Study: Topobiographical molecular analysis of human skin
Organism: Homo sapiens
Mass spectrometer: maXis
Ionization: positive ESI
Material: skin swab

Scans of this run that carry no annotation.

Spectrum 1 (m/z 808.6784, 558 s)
-----
- (115.0185, 0.19)
- (173.0119, 0.12)
- (232.9878, 0.09)
- (283.0339, 1.00)
- (284.0396, 0.17)
- (309.0290, 0.14)
- (322.9538, 0.07)
- (336.8280, 0.09)
- (364.8475, 0.08)
- (428.9299, 0.09)
- (800.9467, 0.11)
- (804.0374, 0.07)
- (804.9974, 0.07)
- (805.0414, 0.07)
-----

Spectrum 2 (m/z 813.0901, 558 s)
-----
- (116.9952, 0.13)
- (173.0130, 0.18)
- (283.0347, 0.32)
- (284.0372, 0.13)
- (498.9409, 0.33)
- (499.9446, 0.13)
- (808.9681, 0.91)
- (809.0363, 0.32)
- (809.4693, 1.00)
- (809.9647, 0.94)
- (810.4629, 0.31)
- (810.9182, 0.16)
- (810.9781, 0.13)
- (811.4406, 0.88)
-----

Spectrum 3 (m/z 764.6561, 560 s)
-----
- (174.0167, 0.10)
- (216.9652, 0.10)
- (260.8950, 0.16)
- (278.9991, 0.18)
- (283.0332, 1.00)
- (284.0346, 0.17)
- (306.9108, 0.11)
- (336.8367, 0.11)
- (364.8320, 0.11)
- (760.9408, 0.10)
- (762.0195, 0.21)
- (762.4223, 0.12)
- (762.9709, 0.11)
- (763.0376, 0.12)
-----

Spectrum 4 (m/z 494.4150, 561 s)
-----
- (98.9650, 0.20)
- (104.9834, 0.18)
- (118.9899, 0.16)
- (132.9951, 0.13)
- (133.9949, 0.21)
- (144.9539, 0.10)
- (146.9953, 0.14)
- (162.9444, 0.26)
- (163.9463, 0.13)
- (174.9698, 0.34)
- (175.9737, 0.16)
- (192.9656, 1.00)
- (193.9689, 0.27)
- (297.0349, 0.28)
-----

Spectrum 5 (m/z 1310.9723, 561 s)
-----
- (114.9863, 0.43)
- (115.0170, 0.41)
- (116.9972, 0.46)
- (292.9044, 0.43)
- (336.8312, 1.00)
- (364.9544, 0.50)
- (397.3958, 0.41)
- (412.0199, 0.41)
- (478.5214, 0.50)
- (606.0051, 0.43)
- (634.8427, 0.50)
- (674.9616, 0.44)
- (989.9322, 0.44)
- (1307.9099, 0.98)
-----

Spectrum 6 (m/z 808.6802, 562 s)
-----
- (115.0170, 0.14)
- (116.9974, 0.08)
- (173.0145, 0.41)
- (213.9824, 0.18)
- (231.0070, 0.11)
- (232.9859, 0.17)
- (242.9809, 0.09)
- (270.0045, 0.09)
- (283.0340, 1.00)
- (284.0372, 0.34)
- (346.9998, 0.08)
- (800.4517, 0.08)
- (804.9265, 0.07)
- (806.0053, 0.11)
-----

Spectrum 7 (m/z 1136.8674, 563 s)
-----
- (109.0095, 0.08)
- (152.0320, 0.04)
- (161.0000, 0.04)
- (307.9282, 0.04)
- (309.0272, 1.00)
- (310.0328, 0.18)
- (336.8290, 0.07)
- (364.8420, 0.06)
- (400.9053, 0.05)
- (642.9094, 0.06)
- (719.9539, 0.05)
- (738.9329, 0.04)
- (1133.9302, 0.04)
- (1134.9363, 0.04)
-----

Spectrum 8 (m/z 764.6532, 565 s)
-----
- (231.0110, 0.07)
- (283.0333, 1.00)
- (284.0369, 0.16)
- (336.8351, 0.09)
- (364.8416, 0.20)
- (421.0114, 0.07)
- (486.9774, 0.07)
- (728.0131, 0.08)
- (759.9164, 0.07)
- (760.9277, 0.15)
- (762.0251, 0.18)
- (762.8973, 0.09)
- (762.9313, 0.12)
- (763.0366, 0.09)
-----

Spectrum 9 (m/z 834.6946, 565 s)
-----
- (262.9440, 0.16)
- (309.0295, 1.00)
- (310.0298, 0.20)
- (311.0355, 0.17)
- (315.0271, 0.20)
- (336.8318, 0.25)
- (364.8399, 0.24)
- (518.9833, 0.19)
- (600.9552, 0.16)
- (831.9348, 0.16)
- (832.0295, 0.28)
- (832.4443, 0.16)
- (832.9034, 0.15)
- (833.0236, 0.17)
-----

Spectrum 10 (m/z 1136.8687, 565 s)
-----
- (309.0292, 1.00)
- (310.0330, 0.24)
- (311.0385, 0.04)
- (353.0172, 0.06)
- (364.8459, 0.04)
- (1133.9630, 0.03)
-----

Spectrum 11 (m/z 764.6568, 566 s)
-----
- (109.0138, 0.16)
- (242.9603, 0.09)
- (260.9001, 0.16)
- (283.0352, 1.00)
- (284.0373, 0.37)
- (309.0276, 0.16)
- (336.8332, 0.15)
- (458.4604, 0.10)
- (484.8942, 0.10)
- (760.9073, 0.11)
- (760.9493, 0.11)
- (762.0377, 0.11)
- (762.9410, 0.23)
- (763.0234, 0.15)
-----

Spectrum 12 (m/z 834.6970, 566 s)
-----
- (216.9742, 0.14)
- (232.9891, 0.17)
- (266.9400, 0.22)
- (307.0156, 0.19)
- (309.0293, 1.00)
- (310.0349, 0.28)
- (316.9227, 0.19)
- (336.8387, 0.19)
- (364.8409, 0.21)
- (600.9606, 0.21)
- (830.9417, 0.16)
- (831.9304, 0.16)
- (832.0016, 0.33)
- (832.9111, 0.26)
-----

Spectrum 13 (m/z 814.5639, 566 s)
-----
- (115.0174, 0.09)
- (173.0124, 0.20)
- (232.9841, 0.08)
- (283.0339, 0.07)
- (284.0384, 0.09)
- (364.8428, 0.13)
- (809.4692, 0.14)
- (809.9646, 0.39)
- (810.4708, 0.14)
- (810.9686, 0.21)
- (811.4385, 1.00)
- (811.9393, 0.97)
- (812.4452, 0.63)
- (812.9879, 0.42)
-----

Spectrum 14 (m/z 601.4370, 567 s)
-----
- (182.9544, 0.04)
- (258.8858, 0.03)
- (260.9007, 0.22)
- (261.9005, 0.04)
- (276.9554, 0.04)
- (295.9521, 0.04)
- (296.9640, 0.04)
- (309.0267, 0.03)
- (316.9208, 0.18)
- (364.8414, 1.00)
- (365.8419, 0.15)
- (397.0609, 0.05)
- (411.0370, 0.04)
- (598.9551, 0.07)
-----

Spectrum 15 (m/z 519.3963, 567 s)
-----
- (106.9982, 0.34)
- (126.9702, 0.42)
- (176.9487, 0.90)
- (177.9505, 0.37)
- (194.9804, 0.42)
- (208.9559, 0.39)
- (216.8662, 0.32)
- (218.9638, 0.34)
- (220.9799, 0.42)
- (226.7693, 0.34)
- (242.9018, 0.34)
- (262.9501, 1.00)
- (485.0175, 0.36)
- (515.9372, 0.44)
-----

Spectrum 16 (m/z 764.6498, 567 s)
-----
- (127.0442, 0.08)
- (140.9943, 0.09)
- (260.9003, 0.10)
- (283.0346, 1.00)
- (284.0381, 0.30)
- (307.0158, 0.13)
- (309.0280, 0.16)
- (336.8325, 0.09)
- (337.8300, 0.08)
- (383.0134, 0.09)
- (462.9229, 0.08)
- (729.0015, 0.08)
- (761.9735, 0.14)
- (762.0067, 0.08)
-----

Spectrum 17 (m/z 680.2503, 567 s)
-----
- (242.9855, 0.03)
- (336.8327, 0.47)
- (337.8366, 0.11)
- (338.8389, 0.04)
- (364.8419, 1.00)
- (365.8454, 0.29)
- (366.8428, 0.03)
-----

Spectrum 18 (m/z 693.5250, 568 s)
-----
- (116.9959, 0.50)
- (159.0136, 0.52)
- (232.9276, 0.45)
- (255.0216, 0.61)
- (283.0341, 0.58)
- (297.0408, 0.34)
- (309.0250, 0.50)
- (350.9204, 0.55)
- (353.8046, 0.40)
- (380.8023, 1.00)
- (454.9869, 0.35)
- (687.9402, 0.51)
- (690.0812, 0.34)
- (690.9099, 0.41)
-----

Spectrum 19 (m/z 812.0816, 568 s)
-----
- (115.0176, 0.06)
- (116.9963, 0.08)
- (173.0130, 0.19)
- (174.9884, 0.06)
- (231.0085, 0.09)
- (232.9845, 0.09)
- (283.0342, 0.58)
- (284.0379, 0.15)
- (808.0377, 0.21)
- (808.9678, 0.98)
- (809.0436, 0.18)
- (809.4667, 1.00)
- (809.9645, 0.37)
- (810.4680, 0.19)
-----

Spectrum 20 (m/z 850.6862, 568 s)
-----
- (206.9669, 0.12)
- (245.0302, 0.22)
- (283.0346, 1.00)
- (284.0370, 0.35)
- (307.0152, 0.25)
- (364.8356, 0.32)
- (377.9854, 0.12)
- (478.5658, 0.14)
- (508.1472, 0.23)
- (575.0390, 0.13)
- (847.9042, 0.12)
- (848.0138, 0.20)
- (848.4913, 0.14)
- (848.9410, 0.18)
-----

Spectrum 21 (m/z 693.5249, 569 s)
-----
- (115.0197, 1.00)
- (173.0135, 0.75)
- (174.0117, 0.42)
- (174.9962, 0.63)
- (231.0071, 0.48)
- (255.0280, 0.79)
- (684.4650, 0.61)
- (684.9714, 0.93)
- (686.9435, 0.58)
- (687.4397, 0.38)
- (688.9583, 0.36)
- (690.0305, 0.37)
- (690.9659, 0.76)
- (691.9638, 0.48)
-----

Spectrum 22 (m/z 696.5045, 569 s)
-----
- (115.0179, 0.20)
- (116.9971, 0.08)
- (173.0118, 0.15)
- (232.9785, 0.07)
- (250.9837, 0.06)
- (283.0339, 0.09)
- (309.0280, 0.07)
- (428.9479, 0.06)
- (685.4760, 0.06)
- (692.9734, 0.98)
- (693.4728, 1.00)
- (693.9790, 0.35)
- (694.4792, 0.19)
- (694.9871, 0.10)
-----

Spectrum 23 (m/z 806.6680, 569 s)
-----
- (116.9941, 0.15)
- (137.0214, 0.11)
- (173.0138, 0.32)
- (174.0222, 0.11)
- (174.9911, 0.12)
- (231.0116, 0.23)
- (242.9774, 0.15)
- (249.9992, 0.15)
- (271.9775, 0.14)
- (283.0337, 1.00)
- (284.0364, 0.22)
- (289.0060, 0.14)
- (307.0153, 0.23)
- (347.0030, 0.12)
-----

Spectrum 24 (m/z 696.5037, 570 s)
-----
- (115.0203, 0.07)
- (116.9972, 0.06)
- (173.0132, 0.11)
- (231.0082, 0.05)
- (232.9890, 0.06)
- (380.7983, 0.05)
- (684.4728, 0.06)
- (684.9669, 0.11)
- (685.4743, 0.05)
- (692.9744, 0.87)
- (693.4769, 1.00)
- (693.9804, 0.41)
- (694.4758, 0.18)
- (694.9679, 0.09)
-----

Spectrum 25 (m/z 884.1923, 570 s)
-----
- (115.0171, 0.57)
- (116.9968, 0.29)
- (173.0148, 0.97)
- (174.9977, 0.28)
- (214.9847, 0.33)
- (227.0142, 0.86)
- (231.0112, 0.32)
- (309.0288, 0.29)
- (311.0416, 0.32)
- (364.8432, 1.00)
- (544.9767, 0.45)
- (545.9698, 0.32)
- (879.0220, 0.32)
- (880.0313, 0.41)
-----

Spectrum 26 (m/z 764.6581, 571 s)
-----
- (90.9814, 0.05)
- (150.9900, 0.05)
- (283.0346, 1.00)
- (284.0298, 0.14)
- (307.0164, 0.14)
- (309.0259, 0.08)
- (408.9918, 0.05)
- (504.9384, 0.07)
- (727.0270, 0.06)
- (760.9453, 0.07)
- (761.9325, 0.05)
- (762.0304, 0.14)
- (762.9423, 0.07)
- (763.0455, 0.07)
-----

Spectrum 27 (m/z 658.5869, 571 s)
-----
- (108.9757, 0.13)
- (144.9826, 0.10)
- (200.9890, 0.09)
- (278.9958, 0.09)
- (283.0356, 0.14)
- (309.0289, 1.00)
- (310.0343, 0.22)
- (311.0366, 0.09)
- (459.0022, 0.19)
- (621.9893, 0.12)
- (655.9653, 0.15)
- (656.0067, 0.20)
- (656.4283, 0.10)
- (656.9724, 0.11)
-----

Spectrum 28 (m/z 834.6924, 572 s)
-----
- (247.0694, 0.08)
- (266.9398, 0.14)
- (307.0164, 0.13)
- (309.0293, 1.00)
- (310.0327, 0.25)
- (311.0350, 0.10)
- (364.8427, 0.19)
- (405.9991, 0.08)
- (669.0593, 0.12)
- (831.9453, 0.12)
- (832.0060, 0.10)
- (832.4526, 0.11)
- (832.9120, 0.15)
- (833.0074, 0.08)
-----

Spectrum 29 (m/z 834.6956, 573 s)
-----
- (121.0046, 0.05)
- (132.9760, 0.06)
- (147.0022, 0.08)
- (242.9759, 0.08)
- (289.0097, 0.06)
- (307.0137, 0.06)
- (309.0298, 1.00)
- (310.0342, 0.08)
- (311.0345, 0.13)
- (315.0285, 0.07)
- (831.9117, 0.06)
- (831.9730, 0.07)
- (832.0096, 0.16)
- (833.0231, 0.07)
-----

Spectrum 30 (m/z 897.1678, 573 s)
-----
- (116.9963, 0.41)
- (173.0135, 1.00)
- (231.0106, 0.48)
- (232.9888, 0.47)
- (270.0369, 0.40)
- (283.0381, 0.75)
- (370.9450, 0.38)
- (556.9636, 0.44)
- (813.0504, 0.34)
- (814.0527, 0.39)
- (892.9004, 0.46)
- (892.9866, 0.42)
- (893.9703, 0.34)
- (894.9409, 0.77)
-----

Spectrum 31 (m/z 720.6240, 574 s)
-----
- (116.9977, 0.12)
- (176.9531, 0.10)
- (283.0341, 1.00)
- (284.0367, 0.32)
- (307.0146, 0.15)
- (308.0161, 0.11)
- (309.0296, 0.18)
- (376.9001, 0.13)
- (380.8036, 0.30)
- (716.9794, 0.11)
- (718.0406, 0.41)
- (718.4697, 0.13)
- (718.9412, 0.26)
- (718.9830, 0.17)
-----

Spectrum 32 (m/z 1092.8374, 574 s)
-----
- (151.0243, 0.08)
- (192.9651, 0.09)
- (247.0447, 0.08)
- (255.9637, 0.09)
- (292.9421, 0.09)
- (309.0284, 1.00)
- (310.0314, 0.31)
- (335.0097, 0.08)
- (336.8230, 0.14)
- (353.0148, 0.09)
- (444.7646, 0.08)
- (638.9056, 0.11)
- (1089.9161, 0.12)
- (1090.9528, 0.09)
-----

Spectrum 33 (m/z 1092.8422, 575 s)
-----
- (108.9789, 0.08)
- (109.0183, 0.07)
- (112.0310, 0.08)
- (121.0027, 0.07)
- (253.0128, 0.10)
- (267.9451, 0.07)
- (281.0155, 0.10)
- (309.0283, 1.00)
- (310.0332, 0.52)
- (336.8325, 0.08)
- (364.8441, 0.13)
- (524.9493, 0.08)
- (1090.8445, 0.08)
- (1090.9408, 0.07)
-----

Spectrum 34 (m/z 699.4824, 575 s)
-----
- (162.9441, 0.09)
- (173.0129, 0.08)
- (242.9824, 0.03)
- (309.0297, 0.17)
- (310.0248, 0.04)
- (342.8759, 0.04)
- (359.8906, 0.05)
- (686.9346, 0.04)
- (695.4516, 0.63)
- (695.9523, 1.00)
- (696.4526, 0.41)
- (696.9590, 0.24)
- (697.4506, 0.11)
- (697.9258, 0.65)
-----

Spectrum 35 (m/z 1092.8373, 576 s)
-----
- (121.0096, 0.04)
- (152.9730, 0.04)
- (216.9042, 0.05)
- (260.8978, 0.05)
- (290.9573, 0.03)
- (307.0174, 0.05)
- (309.0307, 1.00)
- (310.0322, 0.30)
- (311.0429, 0.06)
- (367.9127, 0.03)
- (1087.8323, 0.03)
- (1089.9146, 0.04)
- (1090.8749, 0.09)
- (1090.9850, 0.03)
-----

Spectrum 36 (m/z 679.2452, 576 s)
-----
- (283.0366, 0.04)
- (336.8345, 0.45)
- (337.8372, 0.11)
- (364.8441, 1.00)
- (365.8456, 0.26)
- (366.8477, 0.06)
- (676.0659, 0.04)
- (676.9953, 0.03)
-----

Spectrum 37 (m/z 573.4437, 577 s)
-----
- (117.0009, 0.07)
- (120.9657, 0.06)
- (162.9525, 0.06)
- (176.9574, 0.07)
- (219.0291, 0.07)
- (254.0446, 0.06)
- (260.9009, 0.37)
- (283.0390, 0.08)
- (306.8567, 0.06)
- (336.8342, 1.00)
- (337.8378, 0.23)
- (364.8424, 0.43)
- (365.8421, 0.16)
- (571.0052, 0.08)
-----

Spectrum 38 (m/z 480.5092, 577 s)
-----
- (111.9954, 0.60)
- (116.0121, 0.48)
- (140.9992, 1.00)
- (142.0075, 0.50)
- (176.9847, 0.58)
- (225.0404, 0.53)
- (230.9942, 0.80)
- (256.0546, 0.63)
- (266.9411, 0.55)
- (268.9450, 0.58)
- (336.8349, 0.70)
- (337.8303, 0.55)
- (414.9395, 0.50)
- (465.0001, 0.58)
-----

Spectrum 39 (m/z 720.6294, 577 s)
-----
- (173.0119, 0.10)
- (213.9823, 0.08)
- (283.0361, 1.00)
- (284.0358, 0.15)
- (290.9771, 0.08)
- (307.0155, 0.21)
- (364.8403, 0.12)
- (380.7982, 0.07)
- (500.9818, 0.09)
- (683.0347, 0.07)
- (716.9435, 0.10)
- (718.0505, 0.23)
- (718.9619, 0.10)
- (719.0492, 0.08)
-----

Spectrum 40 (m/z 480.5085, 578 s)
-----
- (132.9356, 0.52)
- (138.9986, 0.52)
- (141.0545, 1.00)
- (153.0240, 0.52)
- (161.0642, 0.55)
- (227.7715, 0.55)
- (228.1329, 0.62)
- (284.1808, 0.81)
- (348.6854, 0.57)
- (364.9914, 0.52)
- (416.1872, 0.48)
- (435.1933, 0.64)
- (443.2893, 0.57)
- (465.1774, 0.81)
-----

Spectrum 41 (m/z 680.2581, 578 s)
-----
- (173.0841, 0.04)
- (283.1465, 0.03)
- (336.9692, 0.52)
- (337.9737, 0.08)
- (364.9878, 1.00)
- (365.9899, 0.20)
- (366.9914, 0.06)
- (680.2647, 0.03)
-----

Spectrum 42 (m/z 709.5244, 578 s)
-----
- (309.1529, 0.11)
- (310.1573, 0.05)
- (364.9890, 1.00)
- (365.9914, 0.26)
- (366.9941, 0.05)
- (707.2963, 0.04)
-----

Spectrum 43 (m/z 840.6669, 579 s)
-----
- (173.1541, 0.12)
- (207.1103, 0.08)
- (227.1996, 0.29)
- (228.2050, 0.11)
- (337.1016, 0.12)
- (365.1371, 0.30)
- (501.3887, 0.10)
- (680.6153, 0.15)
- (836.6328, 0.10)
- (836.7081, 0.16)
- (837.5991, 0.09)
- (838.6357, 0.23)
- (839.1350, 0.15)
- (840.6711, 1.00)
-----

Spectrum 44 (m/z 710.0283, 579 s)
-----
- (309.2780, 0.18)
- (310.2816, 0.03)
- (365.1359, 1.00)
- (366.1396, 0.28)
- (367.1420, 0.05)
- (707.5343, 0.03)
- (707.5780, 0.04)
- (710.0333, 0.07)
-----

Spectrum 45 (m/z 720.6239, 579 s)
-----
- (117.0903, 0.14)
- (173.1519, 0.12)
- (177.0920, 0.13)
- (232.1959, 0.12)
- (272.1910, 0.13)
- (283.2623, 1.00)
- (284.2652, 0.18)
- (307.2622, 0.28)
- (309.2783, 0.19)
- (337.1098, 0.13)
- (381.1051, 0.36)
- (480.5180, 0.10)
- (702.6052, 0.11)
- (718.6140, 0.21)
-----

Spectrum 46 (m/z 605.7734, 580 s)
-----
- (261.1108, 0.26)
- (262.1110, 0.10)
- (263.1116, 0.06)
- (265.1364, 0.06)
- (267.1578, 0.11)
- (307.2510, 0.07)
- (337.1030, 0.06)
- (365.1358, 1.00)
- (366.1364, 0.33)
- (367.1475, 0.06)
- (600.1047, 0.06)
- (603.4598, 0.07)
- (603.8010, 0.11)
- (605.7806, 0.13)
-----

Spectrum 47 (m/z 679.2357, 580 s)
-----
- (283.2590, 0.11)
- (337.1026, 0.57)
- (338.1062, 0.09)
- (339.1071, 0.06)
- (365.1342, 1.00)
- (366.1353, 0.21)
- (367.1375, 0.04)
- (676.6020, 0.04)
-----

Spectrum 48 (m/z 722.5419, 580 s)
-----
- (283.2614, 1.00)
- (284.2623, 0.39)
- (307.2636, 0.09)
- (309.2743, 0.10)
- (365.1303, 0.09)
- (714.5271, 0.09)
- (719.6190, 0.19)
- (719.8834, 0.10)
- (719.9957, 0.16)
- (720.5103, 0.09)
- (720.5239, 0.09)
- (720.5425, 0.13)
- (720.6293, 0.74)
- (722.5513, 0.66)
-----

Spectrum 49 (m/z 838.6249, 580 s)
-----
- (115.1084, 0.16)
- (117.0877, 0.13)
- (173.1532, 0.17)
- (183.2099, 0.14)
- (227.1980, 0.50)
- (309.2766, 1.00)
- (310.2802, 0.43)
- (311.2879, 0.30)
- (312.2953, 0.14)
- (834.7003, 0.75)
- (835.1729, 0.13)
- (835.7086, 0.60)
- (836.7007, 0.54)
- (838.6299, 0.58)
-----

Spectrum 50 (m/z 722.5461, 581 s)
-----
- (115.1097, 0.19)
- (173.1502, 0.17)
- (233.1711, 0.10)
- (283.2607, 1.00)
- (284.2663, 0.21)
- (308.2678, 0.08)
- (309.2766, 0.08)
- (381.1071, 0.22)
- (714.5303, 0.10)
- (719.6163, 0.09)
- (719.9961, 0.11)
- (720.4887, 0.10)
- (720.6310, 0.63)
- (722.5505, 0.62)
-----

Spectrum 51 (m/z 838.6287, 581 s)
-----
- (115.1118, 0.21)
- (173.1519, 0.28)
- (227.1988, 0.41)
- (269.2439, 0.15)
- (309.2774, 0.81)
- (310.2799, 0.34)
- (311.2872, 0.43)
- (337.1040, 0.18)
- (347.2777, 0.13)
- (365.1363, 0.14)
- (834.7010, 0.45)
- (835.7051, 0.65)
- (836.7069, 0.31)
- (838.6354, 1.00)
-----

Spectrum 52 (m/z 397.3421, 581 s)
-----
- (105.0752, 0.06)
- (107.9642, 0.05)
- (109.1034, 0.05)
- (117.0728, 0.04)
- (147.1201, 0.06)
- (153.0924, 0.05)
- (195.1218, 0.12)
- (225.1693, 0.05)
- (229.0403, 0.05)
- (279.9380, 0.06)
- (299.1578, 0.05)
- (338.1063, 0.06)
- (395.3684, 0.08)
- (397.3454, 1.00)
-----

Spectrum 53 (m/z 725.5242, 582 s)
-----
- (115.1106, 0.22)
- (173.1520, 0.25)
- (283.2588, 0.18)
- (284.2663, 0.18)
- (337.1024, 0.14)
- (365.1339, 0.16)
- (381.1091, 0.23)
- (383.1041, 0.13)
- (721.6444, 0.15)
- (722.5480, 1.00)
- (723.0521, 0.93)
- (723.5565, 0.48)
- (723.8534, 0.13)
- (725.5345, 0.81)
-----

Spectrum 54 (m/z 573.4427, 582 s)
-----
- (124.1198, 0.08)
- (153.0850, 0.09)
- (174.0201, 0.09)
- (261.1108, 0.27)
- (262.1127, 0.10)
- (273.2556, 0.10)
- (281.2534, 0.11)
- (323.2927, 0.11)
- (337.1025, 1.00)
- (338.1024, 0.14)
- (365.1339, 0.41)
- (424.9077, 0.08)
- (571.4518, 0.12)
- (573.4486, 0.37)
-----

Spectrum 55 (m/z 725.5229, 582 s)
-----
- (173.0835, 0.20)
- (231.1017, 0.14)
- (283.1468, 0.13)
- (336.9696, 0.10)
- (380.9553, 0.14)
- (713.7506, 0.15)
- (721.3503, 0.17)
- (721.5782, 0.15)
- (722.0338, 0.13)
- (722.2614, 1.00)
- (722.3522, 0.13)
- (722.7626, 0.86)
- (723.2665, 0.78)
- (723.7643, 0.28)
-----

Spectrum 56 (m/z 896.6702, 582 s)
-----
- (115.0644, 0.34)
- (117.0436, 0.51)
- (173.0833, 1.00)
- (174.0868, 0.30)
- (175.0608, 0.25)
- (231.1032, 0.40)
- (233.0833, 0.43)
- (289.1167, 0.26)
- (364.9899, 0.21)
- (405.1597, 0.23)
- (813.3788, 0.24)
- (893.2869, 0.25)
- (893.3358, 0.38)
- (894.3309, 0.37)
-----

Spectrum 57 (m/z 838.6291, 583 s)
-----
- (115.0641, 0.24)
- (117.0436, 0.16)
- (123.0687, 0.18)
- (173.0828, 0.31)
- (175.0640, 0.22)
- (227.1121, 0.44)
- (309.1524, 1.00)
- (310.1547, 0.34)
- (311.1677, 0.36)
- (384.2227, 0.14)
- (834.3743, 0.31)
- (835.3676, 0.40)
- (835.7712, 0.25)
- (836.3728, 0.23)
-----

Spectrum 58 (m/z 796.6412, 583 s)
-----
- (124.0637, 0.12)
- (173.0135, 0.10)
- (227.1080, 1.00)
- (311.1579, 0.11)
- (321.1258, 0.19)
- (480.3092, 0.18)
- (502.0738, 0.11)
- (513.1848, 0.12)
- (528.0197, 0.12)
- (792.3696, 0.13)
- (793.2382, 0.15)
- (793.2803, 0.18)
- (793.3788, 0.12)
- (794.3486, 0.14)
-----

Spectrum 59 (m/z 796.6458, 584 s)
-----
- (103.0302, 0.26)
- (197.0375, 0.24)
- (227.1073, 1.00)
- (330.0876, 0.23)
- (336.9628, 0.32)
- (364.9901, 0.32)
- (413.1513, 0.23)
- (448.1067, 0.23)
- (470.0904, 0.24)
- (480.2249, 0.23)
- (523.2538, 0.30)
- (793.2659, 0.37)
- (793.3763, 0.46)
- (794.3436, 0.34)
-----

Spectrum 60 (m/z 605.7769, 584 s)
-----
- (233.0789, 0.09)
- (261.0006, 0.20)
- (265.0390, 0.05)
- (267.0467, 0.09)
- (293.0567, 0.05)
- (364.9879, 1.00)
- (365.9914, 0.25)
- (366.9908, 0.07)
- (598.2142, 0.05)
- (599.5175, 0.07)
- (600.1949, 0.06)
- (603.2222, 0.08)
- (603.5546, 0.06)
- (603.8864, 0.10)
-----

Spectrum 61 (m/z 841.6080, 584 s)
-----
- (135.0046, 0.06)
- (173.1525, 0.11)
- (174.1592, 0.07)
- (227.1999, 0.31)
- (231.1938, 0.14)
- (233.1753, 0.07)
- (337.0985, 0.07)
- (365.1316, 0.17)
- (837.6363, 0.07)
- (838.6309, 1.00)
- (839.1339, 0.88)
- (839.5535, 0.07)
- (839.6379, 0.62)
- (841.6112, 0.73)
-----

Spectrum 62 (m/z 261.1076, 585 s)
-----
- (107.9621, 0.04)
- (123.1184, 0.03)
- (207.1345, 0.04)
- (207.1583, 0.04)
- (208.1381, 0.04)
- (227.1629, 0.10)
- (259.0926, 0.05)
- (259.1751, 0.04)
- (261.1077, 1.00)
-----

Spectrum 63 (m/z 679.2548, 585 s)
-----
- (272.1983, 0.03)
- (283.2610, 0.16)
- (337.1029, 0.58)
- (338.1062, 0.08)
- (365.1339, 1.00)
- (366.1372, 0.25)
- (367.1423, 0.07)
- (676.6077, 0.06)
-----

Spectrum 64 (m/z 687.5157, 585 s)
-----
- (233.1718, 0.08)
- (255.2314, 0.17)
- (283.2605, 0.16)
- (284.2643, 0.10)
- (307.2635, 0.09)
- (309.2771, 1.00)
- (310.2788, 0.32)
- (311.2979, 0.11)
- (365.1304, 0.09)
- (429.2587, 0.09)
- (447.9066, 0.09)
- (684.5337, 0.17)
- (685.5023, 0.12)
- (687.5186, 0.55)
-----

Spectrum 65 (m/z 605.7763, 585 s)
-----
- (115.1092, 0.10)
- (117.0892, 0.09)
- (173.1518, 0.09)
- (261.1074, 0.40)
- (267.1530, 0.18)
- (283.2535, 0.09)
- (365.1344, 1.00)
- (366.1382, 0.56)
- (367.1381, 0.12)
- (598.1155, 0.09)
- (599.7613, 0.15)
- (600.1036, 0.14)
- (603.4765, 0.17)
- (605.7833, 0.27)
-----

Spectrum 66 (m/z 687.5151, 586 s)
-----
- (133.0825, 0.09)
- (265.2485, 0.07)
- (283.2607, 0.21)
- (309.2774, 1.00)
- (310.2817, 0.29)
- (365.1291, 0.08)
- (382.9227, 0.07)
- (684.0151, 0.07)
- (684.4942, 0.08)
- (684.5517, 0.09)
- (684.5728, 0.12)
- (685.4657, 0.09)
- (685.5034, 0.08)
- (687.5204, 0.60)
-----

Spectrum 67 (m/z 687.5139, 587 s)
-----
- (128.0668, 0.07)
- (137.1384, 0.06)
- (170.1604, 0.07)
- (227.2028, 0.06)
- (269.2469, 0.08)
- (283.2623, 0.11)
- (307.2600, 0.09)
- (309.2780, 1.00)
- (310.2808, 0.30)
- (354.3046, 0.08)
- (401.2272, 0.17)
- (599.4650, 0.08)
- (685.5046, 0.26)
- (687.5174, 0.85)
-----

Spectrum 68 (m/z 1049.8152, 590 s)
-----
- (115.1084, 0.06)
- (261.1107, 0.16)
- (282.2509, 0.06)
- (309.2763, 1.00)
- (310.2806, 0.19)
- (311.2854, 0.06)
- (337.1100, 0.06)
- (353.3047, 0.09)
- (362.9253, 0.07)
- (365.1407, 0.08)
- (441.3598, 0.07)
- (1045.7285, 0.06)
- (1047.7300, 0.06)
- (1049.8260, 0.20)
-----

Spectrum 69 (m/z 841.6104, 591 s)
-----
- (115.1105, 0.27)
- (117.0896, 0.11)
- (173.1544, 0.14)
- (175.1311, 0.08)
- (231.1987, 0.15)
- (233.1749, 0.15)
- (289.2293, 0.06)
- (485.3488, 0.07)
- (831.1166, 0.08)
- (838.6354, 0.50)
- (839.1420, 1.00)
- (839.6430, 0.42)
- (839.7204, 0.11)
- (841.6184, 0.49)
-----

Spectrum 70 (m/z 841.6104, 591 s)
-----
- (115.1093, 0.23)
- (117.0933, 0.12)
- (231.1898, 0.14)
- (233.1715, 0.12)
- (234.1797, 0.10)
- (337.1047, 0.11)
- (365.1378, 0.15)
- (433.3323, 0.13)
- (451.3489, 0.10)
- (781.4225, 0.10)
- (838.6319, 0.72)
- (839.1382, 1.00)
- (839.6429, 0.63)
- (841.6164, 0.84)
-----

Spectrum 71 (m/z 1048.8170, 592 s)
-----
- (95.0841, 0.11)
- (116.0599, 0.08)
- (123.1164, 0.08)
- (135.1169, 0.09)
- (270.9790, 0.10)
- (309.2776, 1.00)
- (310.2782, 0.27)
- (325.0993, 0.09)
- (337.1019, 0.13)
- (365.1338, 0.09)
- (479.0848, 0.08)
- (536.5016, 0.08)
- (933.8104, 0.08)
- (1048.8237, 0.51)
-----

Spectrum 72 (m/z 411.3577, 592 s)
-----
- (107.0833, 0.07)
- (117.0704, 0.07)
- (120.9854, 0.08)
- (124.9403, 0.06)
- (135.0806, 0.07)
- (135.1106, 0.06)
- (141.1150, 0.06)
- (158.9575, 0.07)
- (161.0927, 0.06)
- (217.0775, 0.06)
- (320.8961, 0.07)
- (409.4279, 0.06)
- (409.4682, 0.06)
- (411.3586, 1.00)
-----

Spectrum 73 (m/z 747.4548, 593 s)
-----
- (133.0823, 0.10)
- (141.1150, 0.08)
- (204.9519, 0.08)
- (255.2146, 0.08)
- (261.1050, 0.08)
- (267.1373, 0.08)
- (274.0838, 0.08)
- (307.2522, 0.08)
- (309.2795, 0.25)
- (310.2759, 0.19)
- (311.2912, 0.12)
- (337.1024, 1.00)
- (338.1069, 0.34)
- (339.1145, 0.13)
-----

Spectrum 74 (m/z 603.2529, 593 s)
-----
- (95.0895, 0.07)
- (132.9883, 0.07)
- (214.1581, 0.07)
- (261.1082, 0.20)
- (263.1177, 0.07)
- (290.2357, 0.07)
- (302.3014, 0.07)
- (309.2788, 0.11)
- (330.2299, 0.07)
- (337.1092, 0.07)
- (365.1312, 1.00)
- (366.1385, 0.21)
- (371.2401, 0.07)
- (544.3705, 0.07)
-----

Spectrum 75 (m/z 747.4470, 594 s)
-----
- (123.1184, 0.08)
- (135.0047, 0.08)
- (182.0844, 0.08)
- (206.9667, 0.08)
- (227.0288, 0.08)
- (265.9954, 0.08)
- (309.2815, 0.16)
- (337.1046, 1.00)
- (338.1058, 0.19)
- (339.0999, 0.08)
- (652.5764, 0.10)
- (670.7617, 0.10)
- (729.5262, 0.10)
- (744.6246, 0.10)
-----

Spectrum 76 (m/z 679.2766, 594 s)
-----
- (337.1020, 0.51)
- (338.1075, 0.07)
- (365.1337, 1.00)
- (366.1373, 0.20)
- (367.1412, 0.03)
-----

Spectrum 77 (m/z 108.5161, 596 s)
-----
- (90.0065, 0.32)
- (98.0102, 0.42)
- (99.0124, 1.00)
- (100.0143, 0.38)
- (101.9481, 0.32)
-----

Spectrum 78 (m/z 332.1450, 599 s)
-----
- (104.9021, 0.04)
- (105.0328, 0.22)
- (149.0578, 1.00)
- (150.0628, 0.11)
- (184.8935, 0.04)
- (192.9130, 0.04)
- (201.8696, 0.10)
- (202.8915, 0.04)
- (236.8685, 0.04)
- (243.0285, 0.05)
- (265.8810, 0.09)
- (285.8806, 0.04)
- (291.8686, 0.04)
- (307.9005, 0.04)
-----

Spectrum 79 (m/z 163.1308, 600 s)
-----
- (97.9709, 0.07)
- (103.0491, 0.07)
- (105.0325, 1.00)
- (106.0393, 0.08)
- (107.0733, 0.16)
- (108.0717, 0.08)
- (114.9678, 0.15)
- (125.9829, 0.08)
- (126.9756, 0.08)
- (127.9902, 0.08)
- (144.9565, 0.08)
- (147.9823, 0.07)
- (153.9599, 0.08)
- (159.9763, 0.08)
-----
